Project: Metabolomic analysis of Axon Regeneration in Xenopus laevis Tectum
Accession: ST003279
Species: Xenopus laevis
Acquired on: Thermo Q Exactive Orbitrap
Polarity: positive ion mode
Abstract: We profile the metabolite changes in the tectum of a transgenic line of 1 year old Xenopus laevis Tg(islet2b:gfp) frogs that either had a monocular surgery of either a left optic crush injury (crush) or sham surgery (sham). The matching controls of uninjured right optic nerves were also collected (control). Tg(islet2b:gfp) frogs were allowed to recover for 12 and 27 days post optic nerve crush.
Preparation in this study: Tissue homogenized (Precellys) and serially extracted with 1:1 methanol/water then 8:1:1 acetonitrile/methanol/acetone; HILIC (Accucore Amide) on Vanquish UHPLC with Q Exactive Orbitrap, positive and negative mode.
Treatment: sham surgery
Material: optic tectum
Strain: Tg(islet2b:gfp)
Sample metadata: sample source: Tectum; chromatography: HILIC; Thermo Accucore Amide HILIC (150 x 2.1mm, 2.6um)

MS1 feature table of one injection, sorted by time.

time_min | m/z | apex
4.93 | 440.2658 | 5.4e4
4.93 | 180.1588 | 4.7e4
4.95 | 82.0485 | 4.0e5
4.95 | 110.0964 | 8.0e4
4.97 | 173.1280 | 3.8e5
4.97 | 97.0762 | 3.2e5
4.97 | 104.1262 | 1.9e5
4.97 | 265.1106 | 1.6e5
4.97 | 104.1311 | 1.5e5
4.97 | 103.9937 | 1.3e5
4.97 | 300.3250 | 1.2e5
4.97 | 104.1267 | 1.1e5
4.97 | 87.7074 | 9.1e4
4.97 | 284.2057 | 8.4e4
4.97 | 87.7080 | 7.0e4
4.97 | 576.4083 | 6.8e4
4.97 | 238.2004 | 3.7e4
4.98 | 104.1355 | 3.7e5
4.98 | 152.0814 | 2.3e5
4.98 | 104.0797 | 2.3e5
4.98 | 329.3150 | 1.4e5
4.98 | 150.1273 | 1.2e5
4.98 | 85.0400 | 7.7e4
4.98 | 138.0909 | 7.7e4
4.98 | 75.0939 | 7.5e4
4.98 | 96.0576 | 6.4e4
4.98 | 162.0755 | 4.2e4
5.00 | 208.1173 | 4.3e5
5.00 | 89.0794 | 5.8e4
5.00 | 142.1416 | 4.8e4
5.02 | 176.1640 | 3.9e5
5.02 | 217.1040 | 2.4e5
5.02 | 318.2911 | 1.7e5
5.02 | 313.1973 | 1.5e5
5.02 | 140.1259 | 8.5e4
5.02 | 181.9876 | 6.8e4
5.02 | 169.0966 | 5.3e4
5.02 | 194.1381 | 4.9e4
5.02 | 324.1500 | 4.0e4
5.05 | 77.0714 | 1.6e5
